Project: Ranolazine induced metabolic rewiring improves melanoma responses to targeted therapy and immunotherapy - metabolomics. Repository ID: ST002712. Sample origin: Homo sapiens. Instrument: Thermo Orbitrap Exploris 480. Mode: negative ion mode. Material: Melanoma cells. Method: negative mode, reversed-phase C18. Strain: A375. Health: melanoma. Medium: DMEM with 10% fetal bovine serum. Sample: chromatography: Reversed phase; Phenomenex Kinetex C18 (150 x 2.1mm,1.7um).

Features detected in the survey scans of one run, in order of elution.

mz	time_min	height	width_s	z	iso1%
103.040	2.07	6.9e4	5	-	-
811.532	2.07	3.0e5	9	-	-
775.531	2.07	2.9e5	7	-	-
864.576	2.07	1.8e5	8	-	-
289.087	2.07	1.6e5	1	-	-
411.239	2.07	1.4e5	2	-	-
229.145	2.07	1.3e5	5	-	-
155.108	2.07	1.1e5	4	-	-
113.024	2.07	9.3e4	13	-	-
744.546	2.07	8.8e4	6	-	-
75.009	2.07	8.7e4	2	-	-
768.546	2.07	8.4e4	8	-	-
734.554	2.07	7.7e4	3	-	-
357.123	2.08	4.8e5	10	1	18
762.529	2.08	3.5e5	12	-	-
481.247	2.08	2.8e5	2	-	-
958.518	2.08	2.7e5	4	2	83
349.242	2.08	1.4e5	1	-	-
155.071	2.08	9.6e4	4	-	-
257.139	2.08	9.4e4	5	-	-
457.245	2.08	9.3e4	4	-	-
191.108	2.08	9.3e4	1	-	-
331.140	2.08	8.8e4	4	-	-
193.087	2.08	8.4e4	1	-	-
549.290	2.08	7.7e4	2	-	-
833.517	2.08	7.3e4	5	-	-
92.950	2.08	5.5e4	5	-	-
371.138	2.08	4.5e5	12	-	-
462.257	2.08	2.1e5	1	2	61
281.176	2.08	1.6e5	2	-	-
431.135	2.08	1.6e5	2	-	-
237.150	2.08	1.4e5	3	-	-
286.202	2.08	1.3e5	2	-	-
315.218	2.08	1.3e5	2	-	-
459.224	2.08	9.4e4	3	-	-
180.034	2.08	7.7e4	2	-	-
810.529	2.09	6.5e5	10	-	-
473.403	2.09	3.9e5	2	1	28
366.168	2.09	3.1e5	14	-	-
215.165	2.09	2.1e5	2	-	-
277.145	2.09	1.9e5	1	-	-
160.936	2.09	1.9e5	8	-	-
375.257	2.09	1.5e5	6	-	-
327.254	2.09	1.4e5	1	-	-
226.181	2.09	1.3e5	1	-	-
225.150	2.09	1.2e5	3	-	-
375.309	2.09	9.6e4	2	-	-
389.237	2.09	9.5e4	7	-	-
796.512	2.09	7.2e4	6	-	-
419.265	2.09	5.0e4	2	-	-
445.151	2.09	4.9e5	2	1	27
585.328	2.09	4.5e5	1	1	33
443.196	2.09	4.1e5	13	-	-
808.513	2.09	3.3e5	9	-	-
224.028	2.09	2.9e5	1	-	-
445.186	2.09	2.6e5	1	-	-
480.310	2.09	2.6e5	5	-	-
449.312	2.09	1.9e5	2	-	-
256.236	2.09	1.9e5	14	-	-
720.897	2.09	1.8e5	1	2	106
959.522	2.09	1.7e5	4	-	-
219.088	2.09	1.5e5	5	-	-
225.025	2.09	1.5e5	1	-	-
225.111	2.09	1.2e5	3	-	-
489.147	2.09	1.0e5	10	-	-
97.041	2.09	1.0e5	8	-	-
373.223	2.09	9.6e4	6	-	-
423.279	2.09	8.5e4	1	-	-
342.178	2.09	8.4e4	3	-	-
301.166	2.09	8.2e4	4	-	-
355.107	2.09	8.2e4	6	-	-
463.289	2.09	8.2e4	1	-	-
201.113	2.09	7.5e4	4	-	-
373.242	2.09	7.5e4	2	-	-
803.564	2.09	6.9e4	2	-	-
798.528	2.09	6.9e4	4	-	-
835.533	2.10	5.5e5	10	-	-
758.498	2.10	4.8e5	8	-	-
459.166	2.10	4.0e5	1	-	-
839.564	2.10	3.3e5	8	-	-
732.482	2.10	3.0e5	8	-	-
361.223	2.10	2.5e5	2	-	-
800.545	2.10	2.2e5	7	-	-
431.170	2.10	2.1e5	1	-	-
421.057	2.10	1.7e5	1	-	-
765.913	2.10	1.5e5	5	-	-
390.276	2.10	1.4e5	8	-	-
747.566	2.10	1.3e5	6	-	-
97.328	2.10	1.2e5	5	-	-
347.207	2.10	1.2e5	2	-	-
582.378	2.10	1.1e5	4	-	-
371.207	2.10	9.0e4	4	-	-
443.265	2.10	8.8e4	3	-	-
269.139	2.10	8.2e4	2	-	-
243.160	2.10	7.6e4	2	-	-
405.249	2.10	7.4e4	4	-	-
688.492	2.10	7.3e4	4	-	-
201.077	2.10	7.0e4	1	-	-
197.118	2.10	6.6e4	2	-	-
406.271	2.10	6.5e4	3	-	-
357.228	2.10	3.2e5	3	-	-
813.549	2.10	2.3e5	7	-	-
259.137	2.10	1.4e5	1	-	-
175.080	2.10	6.8e4	6	-	-
413.255	2.10	6.4e4	3	-	-
419.329	2.10	6.0e4	2	-	-
852.576	2.10	5.4e4	4	-	-
283.192	2.11	4.1e5	2	1	23
301.202	2.11	1.7e5	3	-	-
395.244	2.11	1.4e5	1	-	-
359.244	2.11	1.0e5	3	-	-
344.271	2.11	9.3e4	13	-	-
385.223	2.11	8.6e4	4	-	-
887.564	2.11	1.0e5	5	-	-
163.076	2.11	1.0e5	2	-	-
766.415	2.12	1.2e5	3	-	-
331.213	2.12	8.3e4	2	-	-
383.175	2.12	7.0e5	13	-	-
757.915	2.12	6.1e5	4	2	85
375.277	2.12	2.3e5	12	-	-
815.564	2.12	2.2e5	9	-	-
73.030	2.12	1.6e5	14	-	-
492.346	2.12	1.5e5	10	-	-
305.176	2.12	1.1e5	2	-	-
223.134	2.12	1.1e5	3	-	-
187.098	2.12	7.9e4	7	-	-
255.160	2.12	7.9e4	2	-	-
826.560	2.12	7.5e4	2	-	-
347.094	2.12	7.5e4	2	-	-
355.249	2.12	6.4e4	2	-	-
314.242	2.12	6.3e4	3	-	-
445.281	2.12	6.2e4	3	-	-
397.236	2.12	6.1e4	1	-	-
391.289	2.13	3.5e5	17	1	28
419.283	2.13	3.2e5	6	1	23
341.233	2.13	3.0e5	2	-	-
403.252	2.13	3.0e5	11	-	-
426.189	2.13	2.9e5	2	-	-
784.514	2.13	2.8e5	7	1	52
359.262	2.13	2.0e5	7	-	-
655.385	2.13	1.9e5	9	1	56
390.295	2.13	1.8e5	16	-	-
97.328	2.13	1.7e5	2	-	-
287.186	2.13	1.6e5	1	-	-
444.198	2.13	1.2e5	5	-	-
759.420	2.13	1.2e5	4	-	-
343.231	2.13	1.1e5	11	-	-
377.273	2.13	1.0e5	7	-	-
641.370	2.13	1.0e5	7	-	-
399.239	2.13	8.8e4	6	-	-
431.338	2.13	8.7e4	6	-	-
858.527	2.13	8.6e4	6	-	-
99.009	2.13	8.6e4	5	-	-
303.182	2.13	7.9e4	2	-	-
295.192	2.13	6.6e4	3	-	-
459.260	2.13	3.7e5	2	1	37
195.139	2.13	2.7e5	2	-	-
287.223	2.13	2.2e5	3	-	-
467.232	2.13	2.1e5	13	-	-
281.249	2.13	1.0e5	9	-	-
117.056	2.13	9.0e4	2	-	-
315.145	2.13	9.0e4	8	-	-
159.939	2.13	8.7e4	8	-	-
734.497	2.13	7.8e4	7	-	-
445.139	2.13	7.7e4	5	-	-
109.041	2.13	6.8e4	2	-	-
367.249	2.13	5.5e4	2	-	-
243.197	2.14	6.4e5	2	1	21
297.207	2.14	1.3e5	3	-	-
422.258	2.14	1.1e5	9	-	-
822.529	2.14	8.7e4	6	-	-
450.257	2.14	6.3e4	2	-	-
758.919	2.14	3.4e5	4	-	-
219.103	2.14	3.2e5	1	-	-
382.307	2.14	2.2e5	1	-	-
313.202	2.14	1.9e5	3	-	-
384.178	2.14	9.3e4	5	-	-
510.263	2.14	7.7e4	4	-	-
88.004	2.14	6.1e4	2	-	-
352.202	2.15	3.6e5	13	-	-
442.329	2.15	3.4e5	1	-	-
428.313	2.15	2.4e5	1	-	-
407.283	2.15	1.9e5	12	-	-
580.362	2.15	1.7e5	8	-	-
101.061	2.15	1.3e5	8	-	-
372.139	2.15	9.0e4	5	-	-
812.970	2.15	9.0e4	2	-	-
345.228	2.15	8.3e4	4	-	-
421.106	2.15	3.9e5	1	-	-
357.247	2.15	2.6e5	12	-	-
339.236	2.15	2.4e5	15	-	-
378.294	2.15	1.6e5	13	-	-
267.114	2.15	1.5e5	2	-	-
762.456	2.15	1.4e5	12	-	-
404.151	2.15	9.9e4	4	-	-
391.270	2.15	8.9e4	4	-	-
315.218	2.15	8.8e4	5	-	-
859.530	2.15	8.4e4	2	-	-
457.281	2.15	7.8e4	2	-	-
561.438	2.15	6.8e4	2	-	-
